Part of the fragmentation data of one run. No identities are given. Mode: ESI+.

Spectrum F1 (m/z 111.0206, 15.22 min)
69.9946[4], 70.0657[7], 78.9996[34], 86.0894[4], 88.0048[100], 97.0100[11]

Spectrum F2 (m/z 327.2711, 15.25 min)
67.0548[4], 77.0060[55], 81.0704[5], 83.0862[5], 95.0165[100], 95.0860[4], 97.1016[6], 109.0319[5], 118.0320[17], 145.0681[5], 167.0031[3], 169.1225[4], 221.2502[3], 224.1198[3], 249.2568[4], 262.8959[3], 309.2609[7], 316.7423[3], 327.2711[86]

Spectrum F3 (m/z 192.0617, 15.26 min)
68.9828[4], 71.0611[4], 72.0451[17], 78.9853[9], 82.0144[9], 96.9956[35], 100.0248[8], 105.9543[4], 110.0092[34], 118.9841[4], 120.0112[5], 123.9647[11], 128.0195[100], 141.9592[4], 146.0299[15], 146.9807[5], 150.0221[11], 151.0239[4], 151.0354[27], 163.8236[3], 168.9981[7], 169.0351[7], 169.0529[6]

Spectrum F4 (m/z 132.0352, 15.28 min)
78.9996[31], 79.9973[14], 88.0048[100], 89.0025[88], 91.0091[4], 97.0100[14], 98.0077[8], 100.0144[9], 111.0206[11], 112.0182[11], 115.9644[15], 116.9722[5], 117.9599[11]

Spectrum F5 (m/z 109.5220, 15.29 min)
77.9994[100], 87.0047[78]

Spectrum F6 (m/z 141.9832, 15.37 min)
59.9310[14], 81.9277[5], 91.0540[4], 100.9570[14], 114.9402[5], 118.9676[100], 128.9629[5], 141.9833[19]

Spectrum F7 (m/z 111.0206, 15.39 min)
70.0658[5], 77.9994[7], 78.9996[36], 87.0045[5], 88.0049[100], 97.0099[5]

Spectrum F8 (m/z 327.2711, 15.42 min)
57.0705[3], 67.0549[4], 77.0060[52], 83.0861[5], 95.0164[100], 95.0859[4], 118.0322[17], 261.8951[3], 262.8947[4], 309.2606[5], 327.2711[96]

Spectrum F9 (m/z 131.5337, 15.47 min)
78.9996[23], 88.0049[100], 97.0100[11], 100.0143[4], 111.0208[7], 115.9643[14], 116.9723[3]

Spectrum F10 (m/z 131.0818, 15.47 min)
78.9996[25], 88.0048[100], 97.0101[11], 111.0206[8], 115.9644[11]

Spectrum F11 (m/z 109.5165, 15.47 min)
68.9940[4], 70.0658[5], 77.9994[100], 78.9996[18], 87.0046[73], 88.0049[64], 97.0101[3]

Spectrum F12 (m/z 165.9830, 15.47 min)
84.0121[6], 102.0226[16], 103.0090[3], 113.0183[5], 115.9647[7], 116.9724[4], 122.0234[5], 124.9567[5], 124.9781[4], 142.9670[100], 147.8960[4], 151.0760[3], 165.9830[22]

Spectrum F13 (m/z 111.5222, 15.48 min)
70.0658[23], 78.9996[31], 79.9973[20], 88.0048[100], 89.0026[75], 91.0065[3], 97.0102[5], 98.0077[12], 100.0116[4]

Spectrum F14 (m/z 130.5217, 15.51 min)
53.0586[14], 72.0814[73], 76.0023[40], 77.9994[48], 82.0531[17], 85.0075[87], 87.0045[61], 88.0101[14], 99.0100[16], 108.0233[100], 110.0205[18], 113.9644[16], 126.9724[74], 128.9510[22]

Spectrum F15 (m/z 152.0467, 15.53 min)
69.9942[4], 78.9996[23], 88.0048[100], 91.0092[4], 97.0100[12], 100.0144[9], 111.0206[70], 115.9644[12], 133.9748[9], 138.9801[9]

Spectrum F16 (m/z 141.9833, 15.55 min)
59.9310[11], 60.0195[4], 68.9395[4], 100.0869[7], 100.9572[12], 118.9676[100], 125.1086[4], 135.8922[5], 141.9834[19]

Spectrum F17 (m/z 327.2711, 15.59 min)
57.0705[4], 69.0706[4], 77.0060[71], 95.0165[95], 95.0859[3], 97.1017[6], 111.1174[3], 113.0271[3], 118.0322[18], 262.8956[4], 309.2611[8], 327.2715[100]

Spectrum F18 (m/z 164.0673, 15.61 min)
63.9564[4], 82.0144[42], 100.0248[100], 107.9414[4], 108.0118[5], 113.9641[7], 118.0354[30], 123.0407[22], 141.0508[13], 146.0633[23]

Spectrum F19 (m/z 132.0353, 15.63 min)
78.9996[17], 79.9973[20], 88.0048[100], 89.0025[87], 97.0099[11], 98.0075[9], 100.0111[4], 100.0145[6], 111.0207[10], 112.0180[11], 115.9643[18], 116.9721[3], 117.9598[9]

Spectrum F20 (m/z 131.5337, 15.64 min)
78.9996[33], 88.0048[100], 97.0099[10], 100.0146[4], 111.0206[8], 115.9647[15]

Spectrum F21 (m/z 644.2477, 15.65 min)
148.8118[6], 194.9871[6], 198.7821[5], 264.8366[6], 363.7662[6], 412.7914[6], 469.1874[17], 469.5123[6], 483.1656[9], 497.1826[86], 525.2137[45], 539.1938[12], 557.2406[100], 584.2269[91], 585.2338[42], 644.2484[87]

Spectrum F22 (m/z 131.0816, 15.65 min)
78.9996[27], 88.0049[100], 97.0100[16], 111.0207[7], 115.9644[15], 116.9722[3]

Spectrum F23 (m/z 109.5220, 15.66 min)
69.0452[3], 77.9994[100], 86.0070[3], 87.0047[90]

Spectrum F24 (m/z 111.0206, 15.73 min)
58.9242[4], 60.0388[4], 70.0658[17], 77.9994[8], 78.9997[29], 88.0049[100], 91.0099[6], 97.0101[8]

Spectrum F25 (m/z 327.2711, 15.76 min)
57.0705[4], 67.0549[3], 69.0705[4], 77.0060[59], 81.0704[4], 83.0861[4], 95.0164[100], 95.0860[5], 97.1017[4], 118.0322[21], 215.8094[8], 249.2583[4], 309.2602[9], 327.2714[97]

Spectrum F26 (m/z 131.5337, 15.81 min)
69.9943[3], 78.9995[24], 88.0049[100], 97.0102[11], 111.0205[8], 115.9644[18], 120.0891[3]

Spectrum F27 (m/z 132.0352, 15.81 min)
78.9996[20], 79.9974[14], 88.0049[100], 89.0026[69], 97.0100[10], 98.0078[9], 100.0144[5], 111.0207[12], 112.0183[15], 115.9645[16], 116.9721[5], 117.9598[8]

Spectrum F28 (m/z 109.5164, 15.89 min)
61.9137[3], 68.0500[5], 69.0453[4], 70.0657[9], 72.9378[6], 77.9994[100], 78.9995[16], 87.0046[79], 88.0049[57], 97.0100[5]

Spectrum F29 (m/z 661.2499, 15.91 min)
98.0261[6], 153.9029[6], 218.2577[7], 218.2677[8], 258.9663[6], 481.1882[84], 527.1910[7], 535.2703[10], 561.2325[15], 569.2391[9], 573.2322[8], 601.2292[15], 628.2529[100], 629.2261[8], 633.2546[14]

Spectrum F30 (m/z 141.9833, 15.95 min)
59.0612[5], 59.9309[7], 63.0346[4], 75.1015[5], 100.0873[9], 100.9574[14], 118.9677[100], 141.9836[14]

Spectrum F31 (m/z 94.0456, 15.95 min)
62.0245[48], 71.0298[100], 80.0350[5], 82.0143[4]

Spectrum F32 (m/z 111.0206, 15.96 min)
69.9943[5], 70.0659[17], 77.9994[3], 78.9997[23], 87.0047[5], 88.0049[100], 97.0101[10]

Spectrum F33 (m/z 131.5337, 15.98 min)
78.9997[26], 88.0048[100], 97.0100[7], 111.0207[7], 115.9646[12], 116.9721[5]

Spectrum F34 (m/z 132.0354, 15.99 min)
51.9322[3], 78.9997[18], 79.9973[13], 88.0049[100], 89.0026[66], 91.0094[3], 97.0101[13], 98.0080[7], 100.0144[6], 111.0209[10], 112.0185[11], 115.9643[11], 116.9725[6], 117.9599[8], 118.9675[4]

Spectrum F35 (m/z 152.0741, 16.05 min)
69.9942[4], 78.9996[21], 88.0049[100], 91.0092[4], 97.0101[15], 100.0144[10], 111.0207[73], 115.9644[14], 116.9722[3], 133.9749[9], 138.9802[10]

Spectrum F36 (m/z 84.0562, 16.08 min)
56.0502[87], 57.0536[77], 58.9137[3], 84.0561[100]

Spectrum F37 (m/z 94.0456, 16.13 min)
62.0245[43], 71.0298[100], 82.0142[4], 94.0456[11]

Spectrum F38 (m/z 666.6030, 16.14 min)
121.0136[4], 137.0087[19], 153.0036[44], 155.0193[26], 171.0140[100], 178.0352[3], 194.0297[8], 389.2903[3], 391.3060[30], 414.3211[5], 643.5878[33]

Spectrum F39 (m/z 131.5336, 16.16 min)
78.9996[30], 88.0048[100], 97.0101[15], 111.0208[10], 115.9643[16], 116.9721[3]

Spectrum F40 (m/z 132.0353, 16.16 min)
78.9996[20], 79.9973[15], 83.0487[3], 88.0048[100], 89.0025[75], 97.0101[11], 97.0601[3], 98.0077[7], 100.0144[5], 111.0208[10], 112.0183[10], 115.9644[15], 116.9722[7], 117.9595[7]

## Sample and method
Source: Gossypium
MS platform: Q Exactive
Preparation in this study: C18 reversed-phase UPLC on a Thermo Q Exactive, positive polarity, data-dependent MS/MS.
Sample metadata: method: C18 reversed phase UPLC, positive mode, Q Exactive; material: cotton leaves
Study: Massive Cotton pos gutcontent faeces
MassIVE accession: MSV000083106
